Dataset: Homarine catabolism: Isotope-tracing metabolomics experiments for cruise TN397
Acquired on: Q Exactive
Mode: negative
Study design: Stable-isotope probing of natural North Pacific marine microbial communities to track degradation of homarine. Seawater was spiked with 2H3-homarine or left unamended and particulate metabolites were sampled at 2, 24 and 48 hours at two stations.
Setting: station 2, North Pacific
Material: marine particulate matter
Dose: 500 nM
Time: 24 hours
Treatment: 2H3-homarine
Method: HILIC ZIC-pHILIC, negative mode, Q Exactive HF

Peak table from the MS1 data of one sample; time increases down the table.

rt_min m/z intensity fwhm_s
4.60 133.0397 1.9e5 37
4.60 164.0570 6.5e4 16
4.60 126.9040 5.9e4 8
4.60 205.0726 5.3e4 8
4.61 119.0604 2.4e5 36
4.61 216.0888 1.7e5 11
4.61 117.0197 1.7e5 15
4.61 191.0932 1.5e5 18
4.61 174.0666 1.2e5 60
4.61 170.9961 8.1e4 29
4.61 132.0193 7.4e4 6
4.61 230.1047 6.9e4 35
4.61 215.1044 4.9e4 5
4.63 201.0889 9.5e4 40
4.63 108.0322 6.9e4 11
4.63 77.9684 5.6e4 15
4.63 249.1822 4.9e4 9
4.64 84.0079 2.3e5 250
4.64 180.0773 6.7e4 9
4.64 226.9621 6.1e4 34
4.66 113.0345 1.7e5 51
4.66 121.0590 1.0e5 53
4.66 172.1212 8.1e4 13
4.66 100.0029 7.4e4 46
4.66 129.0547 6.7e4 18
4.66 106.0968 5.6e4 7
4.66 124.0472 5.3e4 5
4.67 101.0345 7.9e4 17
4.67 178.0615 7.8e4 18
4.67 95.9831 6.7e4 42
4.67 306.0690 6.3e4 7
4.70 112.0393 1.1e5 35
4.70 211.0734 8.9e4 31
4.70 116.0342 6.7e4 23
4.72 160.0702 6.7e4 23
4.72 91.0389 6.6e4 13
4.72 132.0386 5.7e4 20
4.73 61.0271 1.3e5 30
4.73 191.0568 8.5e4 52
4.73 157.0114 6.9e4 16
4.73 103.0390 6.2e4 30
4.75 109.0508 1.3e5 17
4.75 147.0303 9.9e4 34
4.75 170.0465 6.5e4 9
4.75 223.0736 6.1e4 6
4.75 215.1044 5.7e4 5
4.75 207.0882 5.5e4 6
4.76 61.0360 1.4e5 72
4.76 131.0434 7.2e4 34
4.78 138.0299 1.4e5 15
4.78 125.0710 1.2e5 34
4.78 150.0300 1.0e5 10
4.78 83.0433 8.6e4 43
4.78 149.0541 7.2e4 36
4.78 164.0571 6.8e4 10
4.78 217.0841 6.2e4 7
4.78 85.0031 5.8e4 30
4.78 179.0932 5.8e4 15
4.78 97.0508 4.4e4 7
4.82 122.0542 5.6e4 10
4.84 214.0807 8.5e4 8
4.85 80.9157 8.2e4 24
4.85 251.1047 4.9e4 6
4.87 78.9656 4.8e4 17
4.87 78.9177 4.7e4 4
4.89 68.0242 8.4e4 18
4.89 237.0892 4.5e4 7
4.90 135.0302 1.7e5 8
4.90 154.0613 8.3e4 19
4.90 82.9598 8.0e4 58
4.93 105.9825 1.4e5 5
4.93 248.7663 1.1e5 28
4.93 170.9961 9.3e4 79
4.93 110.0712 8.1e4 73
4.93 96.0443 7.8e4 58
4.93 148.0701 7.6e4 4
4.93 137.0540 5.7e4 7
4.96 134.0543 6.4e4 9
4.96 119.0434 6.1e4 7
4.96 119.0478 6.0e4 7
4.96 91.0389 4.6e4 11
4.98 311.1689 4.7e4 5
4.99 88.9790 6.1e4 7
4.99 122.0237 5.0e4 11
4.99 95.0273 4.8e4 8
5.01 94.9308 8.2e4 16
5.01 249.1775 7.8e4 12
5.01 211.9119 6.8e4 16
5.02 135.0554 2.0e5 18
5.02 187.0732 1.0e5 15
5.02 207.0659 1.0e5 27
5.02 136.9475 7.6e4 23
5.02 129.0548 6.2e4 20
5.02 93.0196 6.2e4 28
5.04 237.0891 5.7e4 6
5.04 221.1545 5.3e4 5
5.06 79.9562 1.8e5 43
5.06 239.1399 5.8e4 23
5.07 228.0887 9.7e4 98
5.07 189.0887 8.7e4 76
5.07 139.0615 7.3e4 13
5.07 164.0570 5.2e4 15
5.07 179.0932 5.1e4 6
5.07 182.0466 4.9e4 9
5.09 97.0396 5.2e5 12
5.09 76.9868 4.8e5 5
5.09 86.0236 4.7e5 239
5.09 93.0083 4.6e5 19
5.09 108.0556 4.1e5 17
5.09 67.0289 4.1e5 10
5.09 108.0192 3.6e5 11
5.09 175.0618 3.5e5 19
5.09 149.0460 3.4e5 10
5.09 65.9974 3.4e5 10
5.09 69.0082 3.2e5 8
5.09 134.0714 3.1e5 19
5.09 113.0345 2.4e5 7
5.09 84.0191 2.3e5 18
5.09 98.0348 2.3e5 5
5.09 198.0780 2.2e5 25
5.09 161.0461 2.2e5 17
5.09 174.0778 2.0e5 25
5.09 173.0462 1.8e5 9
5.09 73.0157 1.6e5 8
5.09 140.0456 1.6e5 6
5.09 152.0457 1.6e5 11
5.09 101.0233 1.4e5 27
5.09 119.0353 1.3e5 9
5.09 127.0503 1.2e5 18
5.09 115.0290 1.2e5 20
5.09 137.0459 1.2e5 9
5.09 138.0300 1.2e5 10
5.09 193.0726 1.1e5 14
5.09 188.0572 1.0e5 29
5.09 176.0822 1.0e5 46
5.09 176.0571 9.2e4 17
5.09 179.0568 8.9e4 15
5.09 131.0434 8.4e4 24
5.09 172.0702 8.3e4 7
5.09 137.0711 8.0e4 13
5.09 99.0553 7.3e4 11
5.09 176.0934 7.0e4 22
5.09 151.0505 6.7e4 18
5.09 170.0465 6.7e4 6
5.09 135.0383 6.3e4 7
5.09 187.0812 5.3e4 14
5.09 159.0303 5.1e4 15
5.09 168.0771 4.8e4 8
5.09 222.9698 4.8e4 22
5.10 82.0480 4.6e4 6
5.12 187.0619 2.0e5 11
5.12 117.0196 1.7e5 7
5.12 94.0399 1.5e5 4
5.12 185.0826 1.4e5 74
5.12 213.0890 1.3e5 14
5.12 203.0933 1.1e5 11
5.12 149.0823 1.1e5 18
5.12 173.0574 8.6e4 12
5.12 178.0727 8.0e4 6
5.12 227.1046 6.5e4 16
5.12 141.0661 5.3e4 5
5.12 117.0547 5.1e4 13
5.13 138.0663 4.9e5 12
5.13 104.0243 2.7e5 11
5.13 167.0569 1.8e5 256
5.13 84.0443 1.3e5 40
5.13 123.0189 1.3e5 8
5.13 120.0192 1.2e5 13
5.13 115.0502 1.2e5 17
5.13 196.0623 1.1e5 15
5.13 97.0032 8.6e4 13
5.13 61.0050 8.2e4 16
5.13 112.0141 8.0e4 28
5.13 112.0586 6.8e4 4
5.13 160.0702 5.1e4 6
5.15 268.9460 6.3e4 12
5.16 61.0174 5.8e5 6
5.16 266.0895 1.4e5 28
5.16 221.1544 6.8e4 20
5.16 248.7662 6.8e4 5
5.16 77.9685 4.9e4 6
5.18 90.0266 4.3e5 55
5.21 61.0270 1.1e5 23
5.21 152.0014 8.0e4 22
5.21 91.0389 5.1e4 11
5.22 135.0521 1.6e5 18
5.22 117.0193 9.5e4 6
5.22 115.0026 8.0e4 14
5.22 140.9853 7.7e4 34
5.22 116.0342 5.1e4 19
5.25 135.0433 8.4e4 29
5.27 218.1045 7.5e4 29
5.27 157.0114 6.3e4 27
5.28 248.7658 7.0e4 11
5.28 197.0422 6.4e4 14
5.33 61.0270 1.2e5 40
5.33 89.0671 4.8e4 5
5.34 117.0447 9.7e4 23
5.34 239.1398 6.8e4 5
5.34 165.0185 6.7e4 35
